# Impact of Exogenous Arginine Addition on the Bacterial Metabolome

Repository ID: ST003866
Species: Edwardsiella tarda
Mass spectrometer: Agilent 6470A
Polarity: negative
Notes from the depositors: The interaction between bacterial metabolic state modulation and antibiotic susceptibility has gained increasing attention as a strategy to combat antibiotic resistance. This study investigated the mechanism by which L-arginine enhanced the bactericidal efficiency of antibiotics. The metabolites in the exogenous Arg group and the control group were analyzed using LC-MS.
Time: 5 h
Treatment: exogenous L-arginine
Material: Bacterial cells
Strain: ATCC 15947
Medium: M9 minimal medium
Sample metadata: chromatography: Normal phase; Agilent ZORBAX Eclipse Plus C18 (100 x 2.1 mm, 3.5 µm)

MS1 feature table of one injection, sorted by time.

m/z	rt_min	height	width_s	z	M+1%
116.905	11.37	4.6e5	7	-	-
624.868	11.37	4.6e5	10	-	-
515.896	11.38	6.5e5	16	-	-
130.937	11.38	6.1e5	19	-	-
112.989	11.40	1.1e6	11	-	-
144.998	11.40	1.1e6	41	-	-
600.838	11.40	3.9e5	13	-	-
112.962	11.41	8.6e5	11	-	-
420.907	11.41	8.0e5	14	-	-
712.839	11.42	1.9e6	14	1	16
464.863	11.42	1.3e6	25	1	19
572.851	11.42	7.0e5	26	-	-
532.850	11.42	6.0e5	19	-	-
328.903	11.42	5.8e5	89	-	-
848.815	11.42	5.5e5	10	-	-
628.873	11.42	5.1e5	14	-	-
618.852	11.42	4.9e5	14	-	-
640.839	11.42	4.6e5	25	-	-
671.466	11.42	4.5e5	41	-	-
780.827	11.43	1.1e6	12	-	-
560.886	11.43	8.3e5	17	-	-
382.911	11.43	4.8e5	27	-	-
352.920	11.45	7.9e5	27	-	-
644.851	11.48	3.3e6	20	1	13
492.898	11.48	1.2e6	24	1	27
842.798	11.48	6.7e5	14	-	-
311.934	11.49	1.5e6	35	-	-
550.864	11.49	6.6e5	22	-	-
312.935	11.49	5.7e5	34	-	-
662.810	11.49	3.8e5	14	-	-
425.913	11.50	4.2e5	23	-	-
174.946	11.51	9.7e5	16	-	-
509.879	11.52	1.1e6	26	-	-
284.931	11.52	7.6e5	32	-	-
131.950	11.52	6.9e5	15	-	-
229.935	11.52	5.5e5	24	-	-
512.868	11.52	5.1e5	26	-	-
426.908	11.52	4.1e5	25	-	-
424.911	11.53	1.7e6	30	-	-
774.810	11.53	1.3e6	20	1	18
304.924	11.53	7.2e5	16	-	-
577.867	11.53	7.1e5	22	-	-
904.768	11.53	4.3e5	16	-	-
174.947	11.54	1.3e6	23	-	-
680.822	11.55	5.1e5	26	-	-
174.972	11.55	4.7e5	11	-	-
441.892	11.56	1.5e6	29	-	-
404.057	11.56	1.4e6	25	-	-
414.546	11.56	9.1e5	19	-	-
690.845	11.56	4.2e5	21	-	-
291.906	11.57	7.2e5	14	-	-
115.925	11.58	1.3e6	3	-	-
304.931	11.58	3.9e5	12	-	-
622.856	11.59	7.5e5	23	-	-
634.822	11.59	5.2e5	28	-	-
600.361	11.59	4.0e5	23	-	-
305.014	11.59	4.0e5	4	-	-
684.827	11.59	3.9e5	23	-	-
508.275	11.59	3.9e5	29	-	-
748.809	11.59	3.8e5	21	-	-
700.805	11.60	2.1e6	22	1	18
768.793	11.60	1.4e6	19	-	-
414.889	11.60	1.2e6	30	-	-
554.869	11.60	1.2e6	25	1	29
482.877	11.60	9.7e5	26	-	-
476.860	11.60	9.4e5	28	-	-
592.364	11.60	9.2e5	29	2	70
544.847	11.60	8.3e5	28	-	-
445.531	11.60	7.4e5	14	-	-
594.820	11.60	5.1e5	22	-	-
574.839	11.60	4.9e5	15	-	-
528.291	11.60	4.3e5	17	-	-
706.822	11.61	2.8e6	22	1	16
356.923	11.61	2.1e6	32	1	21
418.894	11.61	1.4e6	26	-	-
486.881	11.61	1.3e6	25	-	-
836.781	11.61	8.1e5	18	-	-
314.923	11.61	5.7e5	34	-	-
506.850	11.61	5.3e5	22	-	-
458.863	11.61	4.9e5	34	-	-
174.940	11.61	4.5e5	11	-	-
289.937	11.62	1.2e6	30	-	-
616.839	11.62	4.0e5	23	-	-
278.914	11.63	1.8e6	30	-	-
174.969	11.63	6.3e5	22	-	-
404.556	11.63	4.6e5	19	-	-
174.912	11.64	1.8e6	5	-	-
304.815	11.65	4.1e5	28	-	-
174.997	11.67	1.8e6	13	-	-
290.934	11.67	1.2e6	29	-	-
526.304	11.67	1.2e6	26	-	-
259.872	11.67	8.1e5	17	-	-
632.817	11.68	2.3e6	23	1	16
444.881	11.68	8.3e5	26	-	-
1012.574	11.68	8.2e5	18	-	-
612.835	11.68	8.1e5	18	-	-
438.863	11.68	6.5e5	21	-	-
830.763	11.68	5.0e5	17	-	-
742.793	11.68	4.1e5	20	-	-
674.805	11.68	4.1e5	26	-	-
442.241	11.68	4.0e5	27	-	-
346.902	11.69	1.0e6	29	-	-
505.782	11.70	3.1e6	17	2	41
175.650	11.71	5.9e5	28	-	-
174.265	11.71	5.8e5	28	-	-
631.435	11.72	9.0e5	22	1	42
606.817	11.72	5.2e5	24	-	-
506.788	11.72	3.8e5	23	-	-
985.555	11.73	1.6e6	17	-	-
1011.571	11.73	1.5e6	17	-	-
526.806	11.74	6.0e5	23	-	-
218.982	11.74	4.4e5	29	-	-
520.834	11.74	4.0e5	25	-	-
394.890	11.77	2.9e6	17	-	-
207.967	11.77	6.7e5	15	-	-
189.931	11.77	5.9e5	5	-	-
472.831	11.77	5.5e5	13	-	-
534.801	11.77	4.1e5	26	-	-
144.942	11.77	3.9e5	12	-	-
492.774	11.78	2.3e6	18	-	-
654.807	11.78	8.6e5	23	-	-
204.966	11.78	4.7e5	11	-	-
716.778	11.78	4.4e5	17	-	-
722.796	11.78	4.1e5	23	-	-
659.466	11.80	2.1e6	15	1	41
986.559	11.80	7.8e5	17	1	40
130.972	11.80	4.8e5	4	-	-
113.008	11.80	4.2e5	4	-	-
673.482	11.81	1.3e6	20	1	46
305.014	11.81	3.9e5	8	-	-
591.292	11.84	8.5e5	8	1	33
648.790	11.84	4.9e5	19	-	-
174.973	11.84	4.1e5	3	-	-
304.933	11.86	4.4e5	28	-	-
653.262	11.88	4.1e5	7	-	-
116.931	11.89	6.8e5	31	-	-
174.948	11.92	1.4e6	7	-	-
